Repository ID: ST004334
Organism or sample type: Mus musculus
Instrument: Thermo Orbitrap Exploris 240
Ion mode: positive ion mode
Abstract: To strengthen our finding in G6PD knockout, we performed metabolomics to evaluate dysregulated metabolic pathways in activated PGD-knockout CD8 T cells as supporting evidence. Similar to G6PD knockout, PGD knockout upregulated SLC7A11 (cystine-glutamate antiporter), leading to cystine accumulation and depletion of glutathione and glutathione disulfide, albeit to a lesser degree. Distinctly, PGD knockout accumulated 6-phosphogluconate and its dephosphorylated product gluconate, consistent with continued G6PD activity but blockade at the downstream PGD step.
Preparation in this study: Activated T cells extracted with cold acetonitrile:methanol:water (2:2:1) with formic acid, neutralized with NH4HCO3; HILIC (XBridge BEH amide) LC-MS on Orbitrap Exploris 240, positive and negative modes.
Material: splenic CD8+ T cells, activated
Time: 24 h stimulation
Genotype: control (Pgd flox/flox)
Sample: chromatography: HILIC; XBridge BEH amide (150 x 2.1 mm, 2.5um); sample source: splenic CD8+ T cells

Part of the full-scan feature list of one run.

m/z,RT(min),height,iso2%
824.617,3.99,3.0e5,-
237.135,3.99,1.1e5,-
758.525,3.99,1.1e5,-
690.508,3.99,1.0e5,-
504.338,3.99,9.6e4,-
300.169,3.99,9.5e4,-
402.233,3.99,9.1e4,-
124.076,3.99,7.1e4,-
175.123,3.99,6.2e4,-
224.095,3.99,5.9e4,-
798.601,4.01,5.4e5,-
711.071,4.01,3.7e5,-
713.068,4.01,3.6e5,-
715.065,4.01,3.4e5,-
299.149,4.01,2.7e5,-
717.062,4.01,1.9e5,-
179.040,4.01,1.9e5,-
165.076,4.01,1.7e5,-
709.074,4.01,1.7e5,-
177.043,4.01,1.7e5,-
204.113,4.01,1.2e5,-
742.574,4.01,7.3e4,-
548.365,4.01,7.0e4,-
744.591,4.03,4.4e5,-
728.523,4.03,2.2e5,-
800.618,4.03,2.0e5,20
203.081,4.03,1.1e5,-
344.207,4.03,1.1e5,-
826.597,4.03,1.0e5,-
716.559,4.03,8.1e4,-
190.148,4.03,6.4e4,-
726.508,4.03,4.6e4,-
774.602,4.04,6.8e5,16
718.575,4.04,4.6e5,-
163.133,4.04,2.7e5,-
200.231,4.04,1.5e5,-
146.060,4.04,1.3e5,-
702.508,4.04,1.1e5,-
154.086,4.04,6.5e4,-
216.232,4.04,6.2e4,-
761.530,4.04,5.8e4,-
750.592,4.04,4.0e4,-
135.101,4.06,1.3e5,-
297.102,4.06,1.2e5,-
824.582,4.06,7.5e4,-
258.279,4.06,7.3e4,-
158.154,4.06,5.3e4,-
822.565,4.06,5.2e4,-
144.102,4.06,4.1e4,-
692.559,4.08,1.6e5,-
818.639,4.08,9.8e4,-
199.169,4.08,4.9e4,-
624.236,4.08,4.3e4,-
173.117,4.08,4.2e4,-
149.023,4.08,4.1e4,-
692.523,4.09,4.8e5,15
227.660,4.09,1.6e5,-
174.058,4.09,8.1e4,-
191.164,4.09,6.2e4,-
207.159,4.09,6.0e4,-
592.390,4.09,5.9e4,-
610.184,4.09,5.2e4,-
190.144,4.09,4.5e4,-
492.234,4.09,4.5e4,-
420.331,4.09,4.1e4,-
370.179,4.09,3.8e4,-
309.136,4.11,4.7e5,-
200.242,4.11,1.6e5,-
447.177,4.11,6.6e4,-
706.571,4.11,6.6e4,-
310.139,4.11,6.1e4,-
133.105,4.11,3.7e4,-
331.109,4.13,7.6e5,4
617.247,4.13,4.2e5,-
202.089,4.13,3.7e5,-
382.216,4.13,3.1e5,-
159.047,4.13,2.5e5,-
408.232,4.13,2.1e5,-
834.528,4.13,7.5e4,-
676.492,4.13,7.0e4,-
310.118,4.13,6.9e4,-
123.059,4.13,6.8e4,-
693.563,4.13,6.0e4,-
398.211,4.13,4.3e4,-
263.121,4.13,4.3e4,-
639.229,4.13,4.3e4,-
482.405,4.13,4.1e4,-
212.128,4.13,4.0e4,-
243.134,4.13,3.9e4,-
380.173,4.13,3.6e4,-
200.232,4.14,1.6e5,-
124.052,4.14,1.4e5,-
784.514,4.14,6.9e4,-
125.059,4.14,4.0e4,-
836.544,4.16,6.8e5,-
838.560,4.16,3.9e5,-
840.576,4.16,1.8e5,19
930.607,4.16,1.6e5,-
798.565,4.16,1.3e5,-
928.592,4.16,1.0e5,-
932.622,4.16,1.0e5,-
887.564,4.16,5.8e4,-
816.646,4.16,5.6e4,-
664.529,4.16,5.4e4,-
308.185,4.16,5.1e4,-
316.285,4.16,5.0e4,-
310.167,4.16,4.3e4,-
792.627,4.16,4.2e4,-
226.180,4.16,4.1e4,-
760.526,4.16,3.7e4,-
790.560,4.16,3.6e4,-
812.545,4.18,3.1e5,-
309.117,4.18,2.3e5,-
876.560,4.18,2.2e5,32
327.149,4.18,1.6e5,-
808.513,4.18,1.5e5,-
814.560,4.18,1.4e5,16
720.589,4.18,1.4e5,26
239.140,4.18,1.3e5,-
749.587,4.18,8.9e4,-
201.235,4.18,7.5e4,-
436.342,4.18,7.1e4,-
909.547,4.18,6.8e4,-
244.191,4.18,6.5e4,-
900.560,4.18,5.4e4,-
800.580,4.18,5.3e4,-
907.531,4.18,5.0e4,-
134.081,4.18,4.7e4,-
858.526,4.18,4.6e4,-
330.191,4.18,4.1e4,-
147.091,4.18,4.0e4,-
926.576,4.18,3.7e4,-
162.058,4.19,4.5e5,-
810.530,4.19,1.2e5,-
145.032,4.19,6.3e4,-
650.476,4.19,5.7e4,-
200.231,4.21,1.8e5,-
776.580,4.21,8.6e4,-
378.195,4.21,7.7e4,-
131.118,4.21,6.3e4,-
788.545,4.21,6.2e4,-
195.117,4.21,4.7e4,-
750.565,4.23,1.9e5,-
180.065,4.23,6.4e4,-
195.128,4.23,5.1e4,-
177.112,4.25,1.2e5,-
528.180,4.25,1.2e5,-
230.248,4.25,9.8e4,-
573.238,4.25,9.3e4,-
179.040,4.25,8.4e4,-
177.043,4.25,8.4e4,-
338.050,4.25,5.0e4,-
340.047,4.25,4.3e4,-
133.086,4.27,4.0e5,-
130.086,4.27,3.1e5,-
496.340,4.27,2.8e5,6
212.149,4.27,1.5e5,-
217.104,4.27,1.4e5,-
435.444,4.27,1.1e5,-
201.236,4.27,7.0e4,-
148.042,4.27,6.4e4,-
266.105,4.27,4.3e4,-
437.441,4.27,4.1e4,-
703.575,4.29,5.9e5,11
168.123,4.29,1.6e5,-
524.371,4.29,1.4e5,-
242.284,4.29,1.3e5,-
173.078,4.29,1.1e5,-
157.083,4.29,9.7e4,-
701.559,4.29,7.5e4,-
226.122,4.29,6.1e4,-
126.066,4.29,5.4e4,-
144.102,4.29,4.6e4,-
354.120,4.29,4.3e4,-
181.999,4.29,3.6e4,-
306.307,4.29,3.6e4,-
347.083,4.31,1.5e5,-
152.128,4.31,7.2e4,-
227.175,4.31,5.4e4,-
337.142,4.31,5.3e4,-
162.066,4.31,5.2e4,-
200.248,4.31,5.1e4,-
189.066,4.31,4.5e4,-
315.144,4.32,7.2e5,-
360.202,4.32,2.2e5,-
297.133,4.32,2.2e5,-
337.126,4.32,1.4e5,-
208.154,4.32,7.3e4,-
522.355,4.32,6.2e4,-
290.123,4.32,5.4e4,-
353.116,4.34,2.3e5,-
296.135,4.34,1.9e5,-
122.081,4.34,7.5e4,-
165.076,4.34,4.2e4,-
124.087,4.36,4.7e4,-
305.157,4.39,4.6e4,-
353.091,4.41,7.5e4,-
409.200,4.41,5.8e4,-
227.660,4.43,5.5e4,-
382.200,4.43,3.9e4,-
